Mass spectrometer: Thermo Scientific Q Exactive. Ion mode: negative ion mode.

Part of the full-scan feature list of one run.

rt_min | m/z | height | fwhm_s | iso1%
11.38 | 130.040 | 1.5e5 | 28 | -
11.38 | 140.963 | 9.1e4 | 46 | -
11.38 | 114.992 | 4.0e4 | 15 | -
11.40 | 87.027 | 2.2e5 | 6 | -
11.40 | 283.007 | 3.9e4 | 7 | -
11.42 | 359.125 | 3.6e5 | 21 | 20
11.42 | 475.133 | 1.6e5 | 18 | -
11.42 | 247.947 | 8.5e4 | 24 | -
11.42 | 145.003 | 7.7e4 | 13 | -
11.42 | 250.145 | 5.1e4 | 108 | -
11.42 | 407.136 | 4.7e4 | 7 | -
11.42 | 381.107 | 4.5e4 | 14 | -
11.42 | 283.998 | 4.3e4 | 11 | -
11.45 | 122.045 | 4.4e5 | 7 | -
11.45 | 156.027 | 3.4e5 | 10 | -
11.45 | 207.058 | 2.6e5 | 39 | -
11.47 | 130.135 | 1.4e5 | 41 | -
11.47 | 141.071 | 8.5e4 | 37 | -
11.47 | 135.030 | 6.0e4 | 11 | -
11.47 | 137.987 | 4.5e4 | 11 | -
11.49 | 116.112 | 1.8e5 | 21 | -
11.49 | 110.045 | 1.3e5 | 7 | -
11.52 | 116.032 | 2.5e5 | 8 | -
11.52 | 158.939 | 1.8e5 | 31 | -
11.52 | 220.948 | 1.7e5 | 26 | -
11.52 | 250.076 | 1.6e5 | 38 | -
11.52 | 131.035 | 1.4e5 | 15 | -
11.52 | 251.048 | 1.4e5 | 32 | -
11.52 | 269.059 | 9.3e4 | 21 | -
11.52 | 259.077 | 8.9e4 | 8 | -
11.52 | 265.148 | 8.2e4 | 18 | -
11.52 | 215.033 | 6.5e4 | 19 | -
11.52 | 297.153 | 5.8e4 | 29 | -
11.52 | 120.987 | 5.6e4 | 20 | -
11.52 | 219.046 | 5.6e4 | 14 | -
11.52 | 222.944 | 5.3e4 | 25 | -
11.52 | 284.145 | 4.4e4 | 13 | -
11.52 | 99.020 | 3.6e4 | 17 | -
11.54 | 74.003 | 4.4e5 | 7 | -
11.54 | 145.030 | 3.7e5 | 41 | -
11.54 | 379.384 | 2.0e5 | 19 | -
11.54 | 158.034 | 1.8e5 | 38 | -
11.54 | 343.075 | 1.1e5 | 15 | -
11.54 | 95.976 | 8.5e4 | 10 | -
11.54 | 99.046 | 6.1e4 | 6 | -
11.54 | 225.054 | 5.7e4 | 13 | -
11.54 | 343.066 | 5.5e4 | 24 | -
11.54 | 452.160 | 5.5e4 | 21 | -
11.54 | 545.208 | 5.1e4 | 8 | -
11.54 | 232.013 | 4.6e4 | 13 | -
11.54 | 207.031 | 4.4e4 | 17 | -
11.56 | 244.976 | 4.3e5 | 18 | -
11.56 | 179.038 | 3.3e5 | 24 | -
11.56 | 118.083 | 3.2e5 | 11 | -
11.56 | 118.001 | 2.5e5 | 18 | -
11.56 | 219.010 | 1.5e5 | 31 | -
11.56 | 149.114 | 1.3e5 | 18 | -
11.56 | 136.103 | 7.5e4 | 24 | -
11.56 | 275.108 | 7.0e4 | 19 | -
11.56 | 270.092 | 4.7e4 | 15 | -
11.56 | 89.070 | 4.7e4 | 10 | -
11.59 | 112.052 | 3.0e5 | 7 | -
11.59 | 186.082 | 2.8e5 | 22 | -
11.59 | 357.109 | 2.2e5 | 15 | 27
11.59 | 223.057 | 1.9e5 | 28 | -
11.59 | 76.028 | 1.9e5 | 21 | -
11.59 | 331.114 | 8.7e4 | 22 | -
11.59 | 147.048 | 5.8e4 | 18 | -
11.59 | 307.113 | 5.4e4 | 13 | -
11.59 | 287.090 | 5.3e4 | 21 | -
11.59 | 316.121 | 5.3e4 | 11 | -
11.59 | 223.156 | 5.0e4 | 29 | -
11.61 | 222.047 | 3.5e5 | 29 | -
11.61 | 94.039 | 2.8e5 | 14 | -
11.61 | 371.386 | 1.9e5 | 19 | -
11.61 | 88.040 | 1.7e5 | 24 | -
11.61 | 174.038 | 1.6e5 | 31 | -
11.61 | 221.157 | 1.4e5 | 24 | -
11.61 | 116.032 | 1.4e5 | 13 | -
11.61 | 365.147 | 9.3e4 | 18 | -
11.61 | 230.078 | 8.2e4 | 22 | -
11.61 | 185.039 | 8.0e4 | 17 | -
11.63 | 103.022 | 4.2e5 | 24 | -
11.63 | 156.027 | 3.6e5 | 27 | -
11.63 | 123.092 | 3.0e5 | 15 | -
11.63 | 371.390 | 2.7e5 | 14 | -
11.63 | 105.003 | 2.5e5 | 13 | -
11.63 | 372.160 | 6.0e4 | 21 | -
11.63 | 283.053 | 5.4e4 | 17 | -
11.63 | 543.193 | 5.2e4 | 11 | -
11.63 | 158.998 | 5.1e4 | 15 | -
11.65 | 369.153 | 4.2e5 | 18 | -
11.65 | 564.233 | 3.9e5 | 29 | -
11.65 | 309.132 | 3.7e5 | 19 | -
11.65 | 112.052 | 3.3e5 | 11 | -
11.65 | 104.062 | 2.4e5 | 19 | -
11.65 | 316.171 | 2.4e5 | 21 | -
11.65 | 86.051 | 1.7e5 | 19 | -
11.65 | 376.143 | 1.0e5 | 28 | -
11.65 | 228.082 | 1.0e5 | 21 | -
11.65 | 165.059 | 9.8e4 | 21 | -
11.65 | 156.067 | 7.7e4 | 29 | -
11.65 | 339.200 | 7.7e4 | 18 | -
11.65 | 413.116 | 7.5e4 | 25 | -
11.65 | 248.196 | 6.9e4 | 39 | -
11.65 | 350.155 | 6.0e4 | 8 | -
11.65 | 301.152 | 5.9e4 | 19 | -
11.65 | 261.092 | 5.6e4 | 11 | -
11.65 | 579.225 | 4.9e4 | 11 | -
11.65 | 469.136 | 4.6e4 | 8 | -
11.65 | 547.848 | 4.6e4 | 15 | -
11.68 | 229.066 | 4.2e5 | 18 | -
11.68 | 393.142 | 3.6e5 | 32 | -
11.68 | 211.073 | 3.6e5 | 21 | -
11.68 | 564.225 | 3.5e5 | 32 | -
11.68 | 153.059 | 3.5e5 | 18 | -
11.68 | 377.139 | 3.5e5 | 28 | -
11.68 | 102.046 | 3.4e5 | 21 | -
11.68 | 378.909 | 2.7e5 | 26 | -
11.68 | 243.091 | 2.5e5 | 19 | -
11.68 | 370.930 | 2.5e5 | 14 | -
11.68 | 205.051 | 2.5e5 | 32 | -
11.68 | 110.045 | 2.4e5 | 17 | -
11.68 | 365.140 | 2.3e5 | 18 | -
11.68 | 201.071 | 2.1e5 | 24 | -
11.68 | 433.160 | 2.0e5 | 11 | -
11.68 | 317.118 | 1.9e5 | 25 | -
11.68 | 113.024 | 1.9e5 | 19 | -
11.68 | 232.077 | 1.7e5 | 22 | -
11.68 | 130.041 | 1.6e5 | 10 | -
11.68 | 563.230 | 1.5e5 | 24 | -
11.68 | 151.059 | 1.5e5 | 19 | -
11.68 | 99.027 | 1.4e5 | 19 | -
11.68 | 311.169 | 1.4e5 | 28 | -
11.68 | 249.069 | 1.4e5 | 17 | -
11.68 | 161.045 | 1.3e5 | 24 | -
11.68 | 278.118 | 1.2e5 | 18 | -
11.68 | 90.028 | 1.0e5 | 26 | -
11.68 | 567.233 | 1.0e5 | 29 | -
11.68 | 619.244 | 9.7e4 | 10 | -
11.68 | 210.076 | 9.2e4 | 19 | -
11.68 | 372.129 | 8.8e4 | 22 | -
11.68 | 255.090 | 8.2e4 | 21 | -
11.68 | 195.051 | 7.9e4 | 19 | -
11.68 | 138.067 | 7.8e4 | 8 | -
11.68 | 308.129 | 7.2e4 | 6 | -
11.68 | 377.913 | 6.4e4 | 28 | -
11.68 | 513.184 | 5.9e4 | 15 | -
11.68 | 441.316 | 5.2e4 | 7 | -
11.68 | 89.991 | 5.2e4 | 17 | -
11.70 | 117.033 | 3.6e5 | 24 | -
11.70 | 120.057 | 3.5e5 | 22 | -
11.70 | 373.126 | 2.5e5 | 28 | -
11.70 | 77.015 | 2.4e5 | 35 | -
11.70 | 186.077 | 2.2e5 | 19 | -
11.70 | 430.178 | 1.8e5 | 11 | -
11.70 | 89.015 | 1.5e5 | 24 | -
11.70 | 116.026 | 1.1e5 | 18 | -
11.70 | 334.128 | 1.1e5 | 22 | -
11.70 | 325.185 | 1.0e5 | 34 | -
11.70 | 143.035 | 7.2e4 | 24 | -
11.70 | 266.076 | 5.8e4 | 21 | -
11.70 | 121.042 | 5.7e4 | 10 | -
11.70 | 243.972 | 5.4e4 | 21 | -
11.72 | 118.082 | 4.4e5 | 18 | -
11.72 | 135.048 | 3.8e5 | 21 | -
11.72 | 123.092 | 2.9e5 | 18 | -
11.72 | 239.077 | 2.8e5 | 22 | -
11.72 | 453.163 | 2.7e5 | 22 | -
11.72 | 167.134 | 2.6e5 | 21 | -
11.72 | 105.072 | 2.6e5 | 19 | -
11.72 | 105.004 | 2.5e5 | 11 | -
11.72 | 120.045 | 2.0e5 | 22 | -
11.72 | 183.061 | 7.6e4 | 44 | -
11.72 | 99.009 | 7.2e4 | 47 | -
11.72 | 92.025 | 7.0e4 | 6 | -
11.72 | 380.146 | 6.5e4 | 18 | -
11.72 | 397.156 | 6.4e4 | 8 | -
11.72 | 71.032 | 5.7e4 | 17 | -
11.72 | 74.016 | 5.4e4 | 14 | -
11.72 | 269.086 | 5.2e4 | 20 | -
11.72 | 225.027 | 5.2e4 | 35 | -
11.75 | 148.044 | 1.9e5 | 49 | -
11.75 | 71.014 | 1.6e5 | 29 | -
11.75 | 121.033 | 1.4e5 | 19 | -
11.75 | 107.042 | 1.3e5 | 21 | -
11.75 | 152.056 | 9.5e4 | 17 | -
11.75 | 138.056 | 8.7e4 | 15 | -
11.75 | 392.139 | 8.2e4 | 18 | -
11.75 | 326.097 | 7.3e4 | 19 | -
11.75 | 279.233 | 5.5e4 | 8 | -
11.77 | 130.041 | 9.6e4 | 11 | -
11.77 | 116.035 | 5.6e4 | 8 | -
11.77 | 127.076 | 5.5e4 | 251 | -
11.77 | 182.066 | 4.6e4 | 11 | -
11.79 | 99.047 | 6.3e4 | 84 | -
11.79 | 269.249 | 4.6e4 | 61 | -
11.79 | 199.134 | 4.4e4 | 13 | -
11.79 | 85.018 | 4.0e4 | 14 | -
11.82 | 379.380 | 2.6e5 | 24 | -
11.82 | 144.027 | 5.6e4 | 20 | -
11.82 | 378.383 | 5.5e4 | 24 | -
11.82 | 134.036 | 5.3e4 | 54 | -
11.82 | 117.069 | 4.9e4 | 11 | -
11.82 | 152.047 | 4.3e4 | 50 | -
11.82 | 149.047 | 4.3e4 | 11 | -
11.82 | 566.233 | 4.1e4 | 4 | -
11.82 | 378.378 | 4.0e4 | 29 | -
11.82 | 211.000 | 4.0e4 | 49 | -
11.84 | 227.087 | 3.2e5 | 166 | -
11.84 | 112.052 | 2.8e5 | 310 | -
11.84 | 262.123 | 1.7e5 | 8 | -
11.84 | 130.134 | 1.1e5 | 38 | -
11.84 | 322.144 | 7.7e4 | 8 | -
11.84 | 331.098 | 7.1e4 | 10 | -
11.84 | 461.149 | 6.0e4 | 8 | -
11.84 | 128.005 | 5.5e4 | 32 | -
11.84 | 288.054 | 5.1e4 | 16 | -
11.84 | 155.108 | 4.8e4 | 146 | -
11.84 | 262.070 | 4.4e4 | 60 | -
11.84 | 225.054 | 4.1e4 | 8 | -
11.84 | 164.035 | 4.0e4 | 53 | -
11.86 | 289.050 | 2.5e5 | 36 | -
11.86 | 116.033 | 8.2e4 | 20 | -
11.86 | 114.056 | 7.8e4 | 15 | -
11.86 | 212.068 | 6.2e4 | 33 | -
11.86 | 120.987 | 6.1e4 | 16 | -
11.86 | 379.064 | 5.1e4 | 11 | -
11.89 | 101.061 | 3.7e5 | 101 | -
11.89 | 244.113 | 3.1e5 | 32 | -
11.89 | 94.005 | 7.2e4 | 71 | -
11.89 | 141.092 | 5.7e4 | 85 | -
11.89 | 197.020 | 4.5e4 | 42 | -
11.89 | 118.030 | 4.0e4 | 37 | -
11.91 | 367.028 | 6.9e4 | 17 | -
11.91 | 116.035 | 6.1e4 | 23 | -
11.91 | 283.998 | 5.0e4 | 14 | -
11.93 | 140.964 | 9.0e4 | 21 | -
11.96 | 183.005 | 8.6e4 | 75 | -
11.98 | 74.016 | 4.7e4 | 55 | -
12.01 | 116.972 | 6.3e4 | 34 | -
12.01 | 115.007 | 6.2e4 | 267 | -
12.05 | 261.067 | 4.4e4 | 31 | -
12.08 | 94.951 | 6.2e4 | 51 | -
12.13 | 160.025 | 4.9e4 | 17 | -
12.13 | 381.107 | 4.1e4 | 15 | -
12.17 | 103.037 | 4.7e4 | 17 | -
12.22 | 162.068 | 6.1e4 | 15 | -
12.22 | 285.121 | 5.6e4 | 12 | -
12.27 | 95.010 | 5.8e4 | 32 | -
12.32 | 130.041 | 6.9e4 | 10 | -
12.32 | 94.951 | 5.2e4 | 21 | -
12.35 | 176.984 | 8.4e4 | 63 | -
12.39 | 186.104 | 4.9e4 | 87 | -
12.44 | 115.051 | 2.2e5 | 12 | -
12.44 | 141.071 | 8.1e4 | 26 | -
12.44 | 95.011 | 5.5e4 | 29 | -
12.44 | 97.041 | 4.0e4 | 13 | -
12.52 | 123.989 | 5.7e4 | 63 | -
12.54 | 116.035 | 5.8e4 | 16 | -
12.54 | 198.954 | 4.8e4 | 47 | -
12.57 | 96.977 | 1.4e5 | 76 | -
12.57 | 116.972 | 4.4e4 | 13 | -
12.62 | 112.937 | 5.4e4 | 10 | -
12.62 | 182.989 | 4.2e4 | 49 | -
12.64 | 100.986 | 1.0e5 | 57 | -
12.64 | 143.991 | 8.0e4 | 50 | -
12.67 | 101.981 | 4.5e4 | 47 | -
12.69 | 270.943 | 1.1e5 | 43 | -
12.69 | 204.913 | 4.8e4 | 43 | -
12.69 | 193.035 | 4.2e4 | 15 | -
12.69 | 352.946 | 3.9e4 | 41 | -
12.72 | 181.009 | 3.4e5 | 53 | -
12.72 | 162.960 | 2.7e5 | 49 | -
12.72 | 228.932 | 1.8e5 | 44 | -
12.72 | 188.939 | 1.6e5 | 46 | -
12.72 | 294.904 | 5.9e4 | 35 | -
12.72 | 310.935 | 4.8e4 | 41 | -
12.72 | 328.985 | 4.6e4 | 56 | -
12.72 | 116.973 | 4.2e4 | 13 | -
12.72 | 334.897 | 3.7e4 | 34 | -
12.77 | 144.975 | 6.6e4 | 47 | -
12.77 | 140.964 | 5.5e4 | 9 | -
12.79 | 154.947 | 2.9e5 | 69 | -
12.79 | 204.971 | 2.5e5 | 47 | -
12.79 | 246.981 | 1.4e5 | 56 | -
12.79 | 286.974 | 7.4e4 | 47 | -
12.79 | 116.035 | 5.5e4 | 16 | -
12.79 | 173.957 | 4.7e4 | 57 | -
12.81 | 223.020 | 1.1e5 | 78 | -
12.84 | 232.979 | 6.0e4 | 69 | -
12.86 | 196.994 | 1.3e5 | 69 | -
12.86 | 285.990 | 4.8e4 | 10 | -
12.86 | 328.001 | 4.2e4 | 10 | -
12.89 | 245.997 | 1.3e5 | 14 | -
12.89 | 246.042 | 1.1e5 | 16 | -
12.91 | 88.040 | 1.5e5 | 39 | -
12.91 | 141.070 | 9.6e4 | 40 | -
12.91 | 262.029 | 4.2e4 | 14 | -
12.91 | 186.021 | 3.6e4 | 10 | -
12.93 | 158.043 | 3.3e5 | 16 | -
12.93 | 272.108 | 2.3e5 | 11 | -
12.93 | 222.036 | 2.2e5 | 14 | -
12.93 | 202.033 | 1.7e5 | 16 | -
12.93 | 305.079 | 1.5e5 | 12 | -
12.93 | 180.051 | 9.9e4 | 13 | -
12.93 | 174.008 | 8.9e4 | 16 | -
12.93 | 282.057 | 7.1e4 | 14 | -
12.93 | 249.016 | 5.0e4 | 14 | -
12.93 | 363.076 | 4.3e4 | 11 | -
12.93 | 350.122 | 4.2e4 | 13 | -
12.93 | 327.061 | 4.0e4 | 9 | -
12.96 | 102.056 | 2.5e5 | 11 | -
12.96 | 281.073 | 2.1e5 | 11 | -
12.96 | 233.992 | 1.7e5 | 17 | -
12.96 | 168.028 | 1.5e5 | 10 | -
12.96 | 236.971 | 8.0e4 | 106 | -
12.96 | 309.068 | 7.4e4 | 9 | -
12.96 | 341.094 | 5.5e4 | 10 | -
12.96 | 275.056 | 4.6e4 | 11 | -
12.96 | 75.028 | 4.4e4 | 16 | -
12.96 | 216.028 | 4.0e4 | 18 | -
12.96 | 172.142 | 3.6e4 | 262 | -
12.98 | 118.009 | 4.4e5 | 7 | -
12.98 | 128.035 | 4.0e5 | 14 | 8
12.98 | 89.926 | 8.4e4 | 18 | -
12.98 | 287.086 | 7.7e4 | 9 | -
12.98 | 334.063 | 6.7e4 | 11 | -
12.98 | 296.008 | 6.4e4 | 18 | -
13.01 | 143.916 | 4.3e5 | 6 | -
13.01 | 135.045 | 2.0e5 | 333 | -
13.01 | 176.009 | 6.9e4 | 11 | -
13.01 | 91.921 | 3.8e4 | 16 | -
13.03 | 292.016 | 3.5e5 | 11 | -
13.03 | 123.902 | 3.1e5 | 38 | -
13.03 | 462.115 | 2.6e5 | 6 | -
13.03 | 294.013 | 1.9e5 | 17 | -
13.03 | 197.568 | 1.9e5 | 7 | -
13.03 | 293.029 | 1.1e5 | 14 | -
13.03 | 125.899 | 9.9e4 | 23 | -
13.03 | 303.055 | 9.9e4 | 13 | -
13.03 | 353.050 | 8.3e4 | 16 | -
13.03 | 303.131 | 6.8e4 | 13 | -
13.03 | 140.033 | 6.7e4 | 14 | -
13.03 | 276.040 | 5.9e4 | 14 | -
13.03 | 300.002 | 5.5e4 | 10 | -
13.03 | 220.061 | 5.1e4 | 7 | -
13.03 | 295.024 | 4.7e4 | 16 | -
13.03 | 355.046 | 4.4e4 | 13 | -
13.03 | 293.016 | 3.8e4 | 9 | -
13.05 | 242.098 | 1.3e5 | 24 | -
13.05 | 278.001 | 7.9e4 | 14 | -
13.05 | 130.135 | 7.6e4 | 14 | -
13.05 | 216.019 | 6.8e4 | 23 | -
13.05 | 185.082 | 5.2e4 | 281 | -
13.05 | 144.067 | 5.2e4 | 89 | -
13.05 | 127.897 | 4.4e4 | 39 | -
13.08 | 217.976 | 3.8e5 | 4 | -
13.08 | 118.092 | 3.7e5 | 10 | -
13.08 | 192.911 | 3.3e5 | 8 | -
13.08 | 118.009 | 3.0e5 | 6 | -
13.08 | 285.002 | 2.2e5 | 8 | -
13.08 | 259.982 | 1.4e5 | 4 | -
13.08 | 196.903 | 1.3e5 | 8 | -
13.08 | 147.030 | 1.1e5 | 10 | -
13.08 | 203.056 | 9.5e4 | 10 | -
13.08 | 235.987 | 5.6e4 | 17 | -
13.08 | 217.072 | 4.3e4 | 13 | -
13.08 | 173.045 | 3.7e4 | 20 | -
13.10 | 98.987 | 9.0e4 | 8 | -
13.10 | 117.056 | 7.9e4 | 311 | -
13.10 | 122.022 | 6.2e4 | 26 | -
13.10 | 112.040 | 5.5e4 | 18 | -
13.10 | 173.082 | 5.4e4 | 107 | -
13.12 | 336.859 | 4.4e5 | 10 | -
13.12 | 178.963 | 4.3e5 | 10 | -
13.12 | 195.927 | 4.1e5 | 6 | -
13.12 | 314.877 | 3.2e5 | 8 | -
13.12 | 132.900 | 2.0e5 | 11 | -
13.12 | 218.905 | 1.8e5 | 10 | -
13.12 | 137.892 | 1.4e5 | 7 | -
13.12 | 125.900 | 1.2e5 | 37 | -
13.12 | 175.937 | 1.2e5 | 7 | -
13.12 | 98.925 | 1.1e5 | 6 | -
13.12 | 130.040 | 8.4e4 | 36 | -
13.12 | 409.001 | 7.7e4 | 8 | -
13.12 | 130.034 | 7.1e4 | 69 | -
13.12 | 330.842 | 6.6e4 | 6 | -
13.12 | 236.884 | 6.4e4 | 6 | -
13.12 | 338.855 | 6.0e4 | 10 | -
13.12 | 470.897 | 5.4e4 | 6 | -
13.12 | 218.914 | 4.9e4 | 6 | -
13.12 | 576.757 | 4.9e4 | 8 | -
13.12 | 147.946 | 4.5e4 | 24 | -
13.12 | 155.071 | 4.4e4 | 159 | -
13.12 | 180.942 | 4.2e4 | 7 | -
13.15 | 260.839 | 4.2e5 | 6 | -
13.15 | 79.957 | 4.1e5 | 8 | -
13.15 | 261.835 | 2.3e5 | 6 | -
13.15 | 176.917 | 2.0e5 | 6 | -
